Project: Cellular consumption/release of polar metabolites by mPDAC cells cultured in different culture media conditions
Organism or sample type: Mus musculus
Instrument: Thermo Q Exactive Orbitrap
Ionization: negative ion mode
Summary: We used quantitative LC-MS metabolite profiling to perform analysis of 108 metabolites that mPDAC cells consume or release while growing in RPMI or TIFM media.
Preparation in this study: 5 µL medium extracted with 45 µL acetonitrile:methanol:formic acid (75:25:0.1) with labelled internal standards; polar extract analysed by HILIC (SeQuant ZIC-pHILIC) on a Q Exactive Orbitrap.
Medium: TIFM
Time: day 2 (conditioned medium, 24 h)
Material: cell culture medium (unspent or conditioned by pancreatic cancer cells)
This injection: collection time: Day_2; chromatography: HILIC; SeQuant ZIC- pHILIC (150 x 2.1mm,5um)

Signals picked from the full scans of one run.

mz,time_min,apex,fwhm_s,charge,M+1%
111.490,12.79,3.3e4,11,-,-
90.031,12.79,3.2e4,12,-,-
71.795,12.79,3.1e4,13,-,-
70.628,12.79,2.6e4,15,-,-
140.835,12.79,2.6e4,18,-,-
213.003,12.81,1.9e5,14,-,-
212.991,12.81,1.8e5,14,-,-
159.491,12.81,1.1e5,16,-,-
199.046,12.81,1.0e5,18,-,-
449.955,12.81,7.2e4,12,-,-
350.359,12.81,6.5e4,13,-,-
159.551,12.81,6.4e4,21,-,-
159.434,12.81,5.3e4,19,-,-
256.743,12.81,5.3e4,17,-,-
85.251,12.81,4.8e4,17,-,-
168.752,12.81,4.5e4,20,-,-
436.948,12.81,4.4e4,23,-,-
115.973,12.81,4.4e4,13,-,-
184.704,12.81,4.2e4,19,-,-
128.692,12.81,4.1e4,20,-,-
469.739,12.81,4.1e4,25,-,-
360.119,12.81,4.0e4,19,-,-
136.086,12.81,3.9e4,22,-,-
85.200,12.81,3.7e4,18,-,-
107.594,12.81,3.7e4,22,-,-
332.953,12.81,3.6e4,10,-,-
88.005,12.81,3.6e4,24,-,-
130.847,12.81,3.6e4,10,-,-
103.898,12.81,3.4e4,16,-,-
320.556,12.81,3.1e4,12,-,-
94.773,12.81,3.0e4,24,-,-
86.021,12.81,2.8e4,15,-,-
74.198,12.81,2.5e4,14,-,-
91.713,12.81,2.5e4,14,-,-
196.038,12.83,2.1e5,18,-,-
147.031,12.83,1.7e5,19,-,-
523.381,12.83,7.3e4,18,-,-
167.026,12.83,5.6e4,12,-,-
384.525,12.83,5.0e4,13,-,-
264.923,12.83,4.9e4,17,-,-
115.942,12.83,4.8e4,14,-,-
162.540,12.83,4.8e4,19,-,-
173.091,12.83,4.4e4,14,-,-
287.175,12.83,4.2e4,20,-,-
149.317,12.83,4.1e4,20,-,-
74.843,12.83,4.0e4,12,-,-
74.994,12.83,4.0e4,23,-,-
232.990,12.83,3.7e4,10,-,-
687.960,12.83,3.4e4,14,-,-
109.239,12.83,3.4e4,19,-,-
90.020,12.83,3.3e4,18,-,-
125.903,12.83,3.3e4,16,-,-
85.198,12.83,3.2e4,11,-,-
159.487,12.83,3.2e4,22,-,-
81.552,12.83,3.1e4,14,-,-
74.215,12.83,3.0e4,13,-,-
217.018,12.85,1.8e5,16,-,-
250.988,12.85,7.7e4,19,-,-
637.955,12.85,6.9e4,19,-,-
405.032,12.85,6.4e4,11,-,-
294.400,12.85,6.4e4,19,-,-
92.470,12.85,5.0e4,20,-,-
232.615,12.85,4.9e4,22,-,-
86.409,12.85,3.7e4,20,-,-
115.603,12.85,3.6e4,22,-,-
167.020,12.85,3.4e4,11,-,-
158.589,12.85,3.4e4,15,-,-
72.690,12.85,3.4e4,7,-,-
113.226,12.85,3.2e4,17,-,-
121.235,12.85,3.2e4,13,-,-
88.799,12.85,3.2e4,19,-,-
74.217,12.85,2.9e4,14,-,-
191.043,12.87,1.5e5,13,-,-
191.002,12.87,9.4e4,29,-,-
191.091,12.87,8.0e4,12,-,-
865.186,12.87,6.1e4,11,-,-
753.651,12.87,5.7e4,12,-,-
159.436,12.87,5.7e4,11,-,-
234.986,12.87,5.5e4,14,-,-
115.979,12.87,4.1e4,18,-,-
165.602,12.87,3.9e4,19,-,-
245.160,12.87,3.6e4,20,-,-
79.105,12.87,3.5e4,11,-,-
94.774,12.87,3.2e4,14,-,-
88.765,12.87,3.1e4,20,-,-
73.602,12.87,3.1e4,8,-,-
190.986,12.89,1.3e5,20,-,-
190.952,12.89,7.8e4,16,-,-
77.015,12.89,4.6e4,20,-,-
130.999,12.89,4.1e4,20,-,-
98.821,12.89,3.8e4,13,-,-
99.419,12.89,3.2e4,11,-,-
74.237,12.89,3.2e4,11,-,-
191.050,12.91,1.6e5,13,-,-
115.005,12.91,4.9e4,22,-,-
176.458,12.91,3.2e4,7,-,-
98.823,12.91,2.2e4,6,-,-
76.971,12.93,2.2e5,26,-,-
190.994,12.93,1.8e5,6,-,-
104.004,12.93,4.3e4,23,-,-
384.522,12.93,2.7e4,18,-,-
423.936,12.95,9.4e4,17,-,-
211.057,12.95,5.6e4,11,-,-
172.971,12.95,4.6e4,16,-,-
115.984,12.97,3.5e4,10,-,-
88.041,13.01,3.2e4,25,-,-
277.042,13.01,2.3e4,8,-,-
136.100,13.03,1.8e5,17,-,-
171.077,13.03,4.0e4,8,-,-
221.032,13.03,2.8e4,24,-,-
105.937,13.05,4.4e4,23,-,-
210.974,13.05,3.4e4,29,-,-
154.089,13.05,2.0e4,40,-,-
285.157,13.07,3.4e4,8,-,-
237.952,13.07,3.1e4,28,-,-
154.063,13.07,2.6e4,10,-,-
227.072,13.07,2.5e4,22,-,-
306.050,13.07,2.3e4,16,-,-
272.073,13.07,2.1e4,14,-,-
107.046,13.07,2.0e4,17,-,-
76.971,13.09,2.3e5,7,-,-
305.050,13.09,1.8e5,17,-,-
310.067,13.09,3.3e4,14,-,-
75.009,13.11,2.8e4,11,-,-
257.927,13.11,2.0e4,152,-,-
132.869,13.13,2.4e4,14,-,-
118.052,13.13,2.1e4,25,-,-
151.027,13.13,2.0e4,74,-,-
136.045,13.15,1.0e5,19,-,-
157.125,13.15,2.2e4,47,-,-
172.951,13.17,3.9e4,12,-,-
215.067,13.17,2.3e4,18,-,-
94.994,13.19,9.5e4,12,-,-
334.964,13.21,2.0e4,5,-,-
190.998,13.23,6.5e4,7,-,-
159.496,13.23,3.7e4,21,-,-
637.977,13.23,3.2e4,23,-,-
157.052,13.23,2.2e4,70,-,-
442.965,13.23,2.0e4,8,-,-
172.967,13.25,3.6e4,16,-,-
190.983,13.25,1.9e4,19,-,-
436.138,13.27,6.5e4,12,-,-
200.988,13.27,3.0e4,44,-,-
191.057,13.27,3.0e4,11,-,-
161.010,13.27,2.5e4,10,-,-
133.925,13.27,2.1e4,31,-,-
154.967,13.29,1.0e5,12,-,-
116.036,13.29,2.1e4,18,-,-
210.903,13.29,2.1e4,46,-,-
74.025,13.29,2.1e4,51,-,-
136.045,13.31,7.1e4,10,-,-
262.955,13.31,3.0e4,47,-,-
138.021,13.31,2.5e4,17,-,-
172.972,13.33,4.6e4,16,-,-
78.960,13.33,2.7e4,31,-,-
134.019,13.33,2.5e4,8,-,-
480.155,13.35,2.6e4,15,-,-
94.978,13.37,7.8e4,15,-,-
350.358,13.37,2.1e4,8,-,-
348.915,13.39,2.5e4,40,-,-
450.951,13.41,3.0e4,33,-,-
468.110,13.41,2.4e4,12,-,-
171.068,13.41,2.3e4,81,-,-
865.162,13.41,2.3e4,25,-,-
115.005,13.43,4.5e4,30,-,-
272.924,13.45,2.2e4,53,-,-
330.904,13.45,2.2e4,40,-,-
85.030,13.47,5.6e4,17,-,-
94.974,13.47,3.7e4,15,-,-
564.241,13.47,2.9e4,27,-,-
76.971,13.49,2.4e5,13,-,-
139.977,13.49,2.2e4,40,-,-
136.045,13.51,7.7e4,18,-,-
127.012,13.51,3.3e4,10,-,-
423.950,13.51,3.0e4,9,-,-
191.035,13.51,2.0e4,26,-,-
78.919,13.53,4.5e4,33,-,-
89.044,13.53,2.6e4,16,-,-
371.871,13.53,2.4e4,69,-,-
145.015,13.53,2.3e4,35,-,-
325.187,13.53,2.1e4,40,-,-
350.362,13.53,2.1e4,9,-,-
85.030,13.55,6.6e4,10,-,-
172.972,13.55,5.6e4,32,-,-
335.905,13.57,2.9e4,50,-,-
294.906,13.59,2.6e4,35,-,-
102.188,13.59,2.3e4,18,-,-
523.372,13.59,2.0e4,15,-,-
158.011,13.59,2.0e4,50,-,-
94.994,13.61,8.5e4,10,-,-
172.967,13.63,4.1e4,22,-,-
423.935,13.63,3.7e4,11,-,-
398.876,13.63,2.7e4,38,-,-
337.901,13.63,2.5e4,36,-,-
116.960,13.63,2.2e4,5,-,-
158.945,13.65,3.4e4,59,-,-
477.086,13.65,2.6e4,34,-,-
297.975,13.65,2.4e4,49,-,-
88.512,13.65,2.4e4,15,-,-
159.437,13.65,2.2e4,23,-,-
